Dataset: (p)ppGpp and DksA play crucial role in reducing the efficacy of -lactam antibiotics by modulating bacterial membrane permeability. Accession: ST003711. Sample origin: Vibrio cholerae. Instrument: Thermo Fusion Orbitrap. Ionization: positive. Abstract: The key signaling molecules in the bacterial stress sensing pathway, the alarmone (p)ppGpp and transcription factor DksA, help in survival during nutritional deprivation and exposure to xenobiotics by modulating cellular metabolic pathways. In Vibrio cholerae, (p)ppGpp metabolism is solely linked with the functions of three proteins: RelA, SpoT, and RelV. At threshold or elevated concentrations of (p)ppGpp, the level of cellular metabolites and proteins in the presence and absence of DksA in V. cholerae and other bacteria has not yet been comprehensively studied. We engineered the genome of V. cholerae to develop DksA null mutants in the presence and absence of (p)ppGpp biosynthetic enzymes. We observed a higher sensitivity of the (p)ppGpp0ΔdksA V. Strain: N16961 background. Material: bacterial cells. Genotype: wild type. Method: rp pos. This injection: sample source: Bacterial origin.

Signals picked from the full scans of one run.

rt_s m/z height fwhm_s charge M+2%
40 156.0768 3.0e4 7 - -
42 320.1453 3.9e4 7 - -
42 141.0911 2.2e4 87 - -
43 85.0286 2.0e4 14 - -
43 113.0234 1.9e4 11 - -
43 171.1016 1.6e4 202 - -
43 132.0656 1.5e4 533 - -
43 239.0950 1.3e4 205 - -
43 173.1536 1.0e4 205 - -
43 128.1152 9.1e3 250 - -
43 258.2510 8.6e3 25 - -
43 165.1638 8.2e3 44 - -
45 277.2487 2.3e4 7 - -
45 104.0707 1.7e4 14 - -
47 404.0256 4.3e4 7 - -
47 177.0071 3.3e4 5 - -
47 405.0096 2.2e4 21 - -
47 203.0855 1.8e4 19 - -
47 187.0002 1.3e4 14 - -
47 117.0547 1.2e4 76 - -
47 129.0659 1.0e4 120 - -
47 273.2061 8.7e3 18 - -
47 277.2650 8.0e3 42 - -
49 765.2061 4.4e4 5 - -
49 262.1034 4.4e4 7 - -
49 276.1191 3.9e4 7 - -
49 145.0496 3.5e4 12 - -
49 342.1297 3.1e4 7 - -
49 176.0917 2.8e4 9 - -
49 127.0390 2.3e4 14 - -
49 97.0285 2.3e4 14 - -
49 130.9648 2.2e4 7 - -
49 138.0551 1.9e4 12 - -
49 88.0394 1.5e4 18 - -
49 206.1024 1.1e4 28 - -
49 163.9403 1.1e4 11 - -
49 123.0441 7.8e3 35 - -
50 143.0816 2.0e4 11 - -
50 173.0921 1.6e4 9 - -
50 217.1183 1.5e4 11 - -
50 158.0812 1.5e4 34 - -
50 239.0663 1.2e4 16 - -
50 119.0704 8.6e3 48 - -
50 160.0969 6.9e3 16 - -
50 174.0761 6.9e3 12 - -
52 630.0709 2.0e4 11 - -
54 174.0873 4.6e4 14 - -
54 125.0386 2.0e4 32 - -
54 299.5167 6.7e3 18 - -
54 604.0433 6.1e3 7 - -
56 178.9927 1.5e4 7 - -
56 224.9247 9.9e3 9 - -
56 181.0711 7.4e3 14 - -
56 207.1592 5.5e3 11 - -
57 322.9928 2.4e4 78 - -
57 306.9974 1.6e4 9 - -
57 237.0793 1.5e4 46 - -
57 362.9854 9.1e3 117 - -
57 106.0500 8.2e3 9 - -
57 299.1265 6.3e3 19 - -
57 278.1833 5.2e3 14 - -
59 234.9536 3.4e4 9 - -
59 170.0424 2.8e4 11 - -
59 233.9458 2.6e4 9 - -
59 203.0036 1.5e4 9 - -
59 204.9924 1.4e4 9 - -
59 167.0914 1.2e4 14 - -
61 292.1027 2.6e4 19 - -
61 907.1422 7.4e3 14 - -
61 259.2268 7.1e3 14 - -
63 179.0171 3.3e4 7 - -
63 672.1063 2.5e4 11 - -
63 341.0034 2.2e4 71 - -
63 102.9991 1.9e4 9 - -
65 345.0646 3.1e4 18 - -
65 178.9460 2.8e4 11 - -
65 162.9737 2.8e4 9 - -
65 180.9842 1.4e4 7 - -
65 80.0207 1.3e4 7 - -
65 194.9903 1.2e4 7 - -
65 115.0390 1.2e4 25 - -
65 141.0659 6.0e3 39 - -
66 157.0244 1.4e4 7 - -
66 118.9791 8.2e3 35 - -
66 273.1673 6.5e3 19 - -
66 164.9795 5.9e3 14 - -
68 174.0387 4.5e4 9 - -
68 190.0126 1.9e4 7 - -
68 308.0643 1.8e4 9 - -
68 689.1217 1.6e4 19 - -
68 249.0186 1.0e4 11 - -
68 205.9876 8.0e3 48 - -
68 202.9864 7.5e3 9 - -
70 244.0928 1.8e4 11 - -
70 211.0690 1.7e4 7 - -
70 437.9665 1.3e4 18 - -
70 499.1199 1.2e4 7 - -
70 163.1481 8.8e3 353 - -
70 140.0319 6.1e3 11 - -
70 173.0800 5.9e3 23 - -
72 234.0972 3.3e4 39 - -
72 175.1077 2.0e4 7 - -
72 446.9874 2.0e4 18 - -
72 146.0925 1.5e4 9 - -
72 349.0548 1.4e4 9 - -
72 189.0869 1.3e4 9 - -
72 230.9813 1.2e4 12 - -
72 374.1030 1.1e4 62 - -
72 418.0342 1.0e4 16 - -
72 173.9612 8.9e3 14 - -
73 261.0372 3.9e4 9 - -
73 130.0864 3.9e4 12 - -
73 217.1295 3.5e4 16 - -
73 205.0707 3.5e4 9 - -
73 187.0601 2.6e4 9 - -
73 467.1373 2.4e4 7 - -
73 441.1110 2.0e4 19 - -
73 74.0238 1.5e4 7 - -
73 192.1595 1.2e4 14 - -
73 320.1454 9.7e3 11 - -
73 366.0699 8.4e3 27 - -
73 392.0342 8.1e3 14 - -
73 273.2061 6.8e3 21 - -
73 208.1778 6.1e3 18 - -
75 711.1287 2.4e4 7 - -
75 217.0820 2.2e4 12 - -
75 320.3160 2.0e4 271 - -
75 306.3003 1.6e4 110 - -
75 332.2796 9.0e3 74 - -
75 436.9587 8.4e3 11 - -
75 432.0231 7.1e3 12 - -
75 253.1800 6.7e3 18 - -
75 267.2320 6.6e3 16 - -
75 189.1122 6.2e3 18 - -
77 249.1082 2.5e4 18 - -
77 124.0524 1.9e4 5 - -
77 221.9822 1.4e4 11 - -
77 184.9856 9.5e3 62 - -
77 182.9851 7.9e3 60 - -
77 369.3517 6.5e3 21 - -
77 145.0860 6.1e3 12 - -
77 128.1071 5.7e3 18 - -
79 115.0388 1.0e4 16 - -
79 181.0286 8.2e3 73 - -
79 96.0445 7.7e3 9 - -
79 163.0390 7.2e3 90 - -
79 139.9634 7.2e3 14 - -
80 286.0898 2.4e4 11 - -
80 172.9770 2.2e4 220 - -
80 159.9692 2.2e4 268 - -
80 259.1904 7.1e3 67 - -
80 72.9373 5.8e3 14 - -
80 300.0614 5.8e3 16 - -
80 142.0863 5.7e3 25 - -
82 308.0912 4.3e4 12 - -
82 264.1078 9.6e3 9 - -
82 148.0427 8.0e3 7 - -
82 136.0758 7.9e3 78 - -
82 111.0554 6.2e3 14 - -
82 225.1487 5.1e3 14 - -
84 168.0656 1.6e4 12 - -
84 221.0591 1.4e4 19 - -
84 237.1849 7.9e3 28 - -
86 131.0340 1.7e4 11 - -
86 243.1955 8.0e3 48 - -
86 141.0139 6.7e3 19 - -
86 201.1122 6.2e3 57 - -
86 630.0711 5.3e3 14 - -
86 450.0191 5.3e3 16 - -
86 88.0395 5.0e3 9 - -
88 171.0265 3.0e4 9 - -
88 104.0530 2.2e4 9 - -
88 231.0976 1.4e4 14 - -
88 158.9740 6.1e3 34 - -
88 172.1414 5.3e3 32 - -
89 165.0910 4.3e4 101 - -
89 129.0544 1.1e4 7 - -
89 305.1344 7.6e3 11 - -
91 372.1055 3.9e4 27 - -
91 386.0473 3.1e4 16 - -
91 463.9904 1.2e4 25 - -
91 448.0177 8.3e3 9 - -
91 365.0625 7.9e3 25 - -
93 198.0373 1.3e4 9 - -
95 205.0707 2.8e4 12 - -
95 240.1078 1.8e4 12 - -
95 187.0601 1.4e4 9 - -
95 176.0554 1.3e4 11 - -
95 122.9296 5.6e3 18 - -
95 307.1123 5.2e3 16 - -
96 129.0536 9.2e3 14 - -
96 250.2013 8.5e3 197 - -
96 197.1162 7.8e3 32 - -
96 521.1361 7.1e3 12 - -
96 139.0390 6.4e3 53 - -
96 175.0358 6.2e3 34 - -
96 161.1172 5.7e3 35 - -
96 143.9968 5.7e3 18 - -
96 223.0965 5.5e3 23 - -
98 273.0843 3.2e4 9 - -
98 175.0017 1.1e4 9 - -
98 224.1142 9.7e3 7 - -
98 298.1146 9.5e3 7 - -
98 192.9794 7.6e3 21 - -
98 680.1102 7.1e3 41 - -
98 116.9474 7.0e3 101 - -
100 205.1183 1.5e4 12 - -
100 183.1015 1.4e4 136 - -
100 138.0429 1.2e4 9 - -
100 182.1037 9.3e3 9 - -
100 164.1362 6.7e3 12 - -
100 128.1070 6.4e3 50 - -
100 139.1392 6.0e3 27 - -
100 141.0138 5.8e3 16 - -
100 175.0965 4.7e3 34 - -
102 215.0162 4.5e4 12 - -
102 210.0608 2.2e4 12 - -
102 115.0389 1.1e4 23 - -
102 217.1741 9.9e3 18 - -
102 276.9867 8.8e3 9 - -
102 151.9746 6.2e3 64 - -
102 247.2268 6.2e3 18 - -
102 141.0547 5.4e3 28 - -
104 129.0184 1.4e4 9 - -
104 203.1794 1.2e4 422 - -
104 88.0394 6.2e3 14 - -
104 272.2302 6.1e3 30 - -
104 142.1672 5.1e3 14 - -
105 247.1289 1.4e4 11 - -
105 146.9740 1.1e4 243 - -
105 179.1066 8.3e3 120 - -
105 227.1642 7.3e3 106 - -
105 213.9227 6.1e3 14 - -
105 138.0550 5.9e3 21 - -
105 223.1604 5.8e3 9 - -
107 245.9489 8.9e3 44 - -
107 93.0547 8.3e3 152 - -
107 369.3517 6.9e3 108 - -
107 265.2162 5.6e3 14 - -
109 173.0803 7.0e3 21 - -
109 237.1838 6.8e3 23 - -
109 200.9723 5.1e3 12 - -
111 152.0319 2.5e4 11 - -
111 299.2945 1.4e4 184 - -
111 272.2666 6.8e3 11 - -
111 394.3471 5.4e3 11 - -
111 142.1308 5.3e3 21 - -
112 372.1055 4.2e4 16 - -
112 245.1132 1.5e4 16 - -
112 113.9638 1.1e4 181 - -
112 193.1221 9.0e3 37 - -
112 257.2111 7.6e3 28 - -
112 203.1067 7.3e3 94 - -
112 70.0653 7.0e3 37 - -
112 300.0613 6.6e3 18 - -
112 191.1794 6.5e3 16 - -
112 193.9872 5.5e3 14 - -
112 107.0009 5.3e3 18 - -
112 231.1955 5.1e3 35 - -
114 290.1347 1.8e4 11 - -
114 112.0839 6.4e3 19 - -
114 81.0448 5.3e3 25 - -
116 266.0424 4.2e4 9 - -
116 270.0138 1.8e4 9 - -
116 153.0546 6.7e3 80 - -
118 201.1849 9.2e3 170 - -
118 332.1453 7.4e3 12 - -
118 208.1777 7.1e3 39 - -
118 299.1264 6.3e3 46 - -
118 181.0711 5.6e3 19 - -
118 318.1444 4.7e3 9 - -
119 106.9921 1.6e4 117 - -
119 239.2370 1.1e4 159 - -
119 255.1955 7.5e3 119 - -
119 104.0343 6.3e3 18 - -
119 206.0668 5.7e3 16 - -
119 163.0753 5.4e3 27 - -
119 267.2684 4.9e3 25 - -
121 258.2509 9.4e3 144 - -
121 233.1132 8.4e3 12 - -
121 173.0798 6.5e3 30 - -
121 175.1481 5.8e3 37 - -
121 138.0550 5.4e3 25 - -
121 97.0077 5.3e3 9 - -
121 145.0346 5.2e3 9 - -
123 120.9809 3.2e4 159 - -
123 141.0909 2.3e4 7 - -
123 152.9975 2.0e4 120 - -
123 225.2213 1.4e4 523 - -
123 163.0182 1.3e4 209 - -
123 259.1038 1.3e4 12 - -
123 100.0839 1.1e4 250 - -
123 354.0575 8.7e3 16 - -
123 193.1216 8.1e3 27 - -
123 211.1329 7.3e3 96 - -
123 145.0860 5.8e3 43 - -
123 223.1604 5.7e3 12 - -
123 177.1274 4.3e3 11 - -
125 463.1457 2.1e4 404 - -
125 77.0599 1.4e4 198 - -
125 143.0339 7.1e3 19 - -
125 172.1413 6.8e3 34 - -
125 218.1832 6.1e3 62 - -
125 241.9540 5.5e3 16 - -
127 117.1023 7.6e3 12 - -
127 116.0165 6.5e3 27 - -
127 165.1387 6.4e3 19 - -
127 221.9821 5.9e3 18 - -
127 112.0758 5.3e3 23 - -
127 265.2164 4.9e3 9 - -
128 139.0503 1.8e4 12 - -
128 72.9372 6.0e3 51 - -
128 285.2425 5.7e3 23 - -
128 179.1794 5.1e3 25 - -
130 218.9587 3.2e4 9 - -
130 101.0235 2.8e4 9 - -
130 202.9863 2.8e4 7 - -
130 115.0391 1.6e4 43 - -
130 200.1757 1.2e4 11 - -
130 264.1078 1.2e4 11 - -
130 207.0080 1.0e4 7 - -
130 187.0086 9.8e3 7 - -
130 208.9298 8.8e3 7 - -
130 273.1673 7.4e3 46 - -
130 331.2844 7.2e3 58 - -
130 225.1486 5.7e3 62 - -
130 242.2196 5.7e3 41 - -
132 286.0898 1.4e4 11 - -
132 209.1900 1.2e4 523 - -
132 246.0973 8.5e3 12 - -
134 149.0449 1.2e4 182 - -
134 225.0429 9.3e3 205 - -
134 273.2061 7.1e3 80 - -
134 197.1165 6.7e3 16 - -
134 280.0967 6.6e3 23 - -
135 217.1183 4.1e4 16 - -
135 202.1802 4.1e4 20 - -
135 188.1156 3.0e4 20 2 -
135 203.0855 1.4e4 11 - -
135 129.0546 1.3e4 41 - -
135 107.9505 1.1e4 138 - -
135 237.1848 7.5e3 35 - -
135 375.2239 7.1e3 11 - -
135 141.0546 6.9e3 135 - -
135 251.2370 5.7e3 9 - -
135 175.0358 5.3e3 11 - -
135 91.0543 5.3e3 16 - -
137 90.9478 2.6e4 147 - -
137 108.0809 1.3e4 337 - -
137 122.0682 1.3e4 209 - -
137 84.0809 8.1e3 147 - -
137 158.9739 6.2e3 69 - -
137 97.0077 5.7e3 32 - -
137 163.9650 5.3e3 18 - -
139 165.0910 4.4e4 53 - -
139 141.0910 2.0e4 20 - -
139 259.1904 6.9e3 44 - -
139 142.1672 6.6e3 28 - -
139 145.0346 5.7e3 18 - -
139 521.1364 5.7e3 14 - -
139 164.1362 5.5e3 14 - -
141 111.0234 2.2e4 218 - -
141 237.0904 1.0e4 9 - -
141 140.0342 6.3e3 16 - -
141 143.9969 5.5e3 39 - -
142 348.0704 2.1e4 21 - -
142 125.1326 1.1e4 246 - -
142 215.2006 8.3e3 145 - -
142 200.9724 6.8e3 60 - -
142 241.1799 6.0e3 37 - -
142 139.1392 5.3e3 14 - -
142 95.0492 5.0e3 32 - -
144 113.0347 2.0e4 14 - -
144 235.2461 1.6e4 213 - -
144 281.0511 1.6e4 149 - -
144 245.0768 1.4e4 12 - -
144 267.0587 1.2e4 9 - -
144 257.2111 5.1e3 20 - -
146 184.9693 1.1e4 78 - -
146 193.1221 9.3e3 32 - -
146 165.1638 8.7e3 188 - -
146 286.2822 7.7e3 128 - -
148 74.0683 9.0e3 151 - -
148 278.5725 7.7e3 18 - -
148 175.0965 6.1e3 43 - -
148 125.9610 5.7e3 16 - -
148 161.1325 5.6e3 21 - -
150 86.9929 1.7e4 140 - -
150 284.2665 1.3e4 523 - -
150 151.1482 1.1e4 260 - -
150 265.2526 1.1e4 429 - -
150 201.1121 7.9e3 57 - -
150 139.0390 6.8e3 12 - -
150 125.0710 6.8e3 76 - -
151 163.9403 2.8e4 112 - -
151 281.2476 1.0e4 475 - -
151 181.9508 7.4e3 97 - -
151 300.0613 7.4e3 80 - -
151 172.1413 6.4e3 32 - -
151 278.1833 6.2e3 55 - -
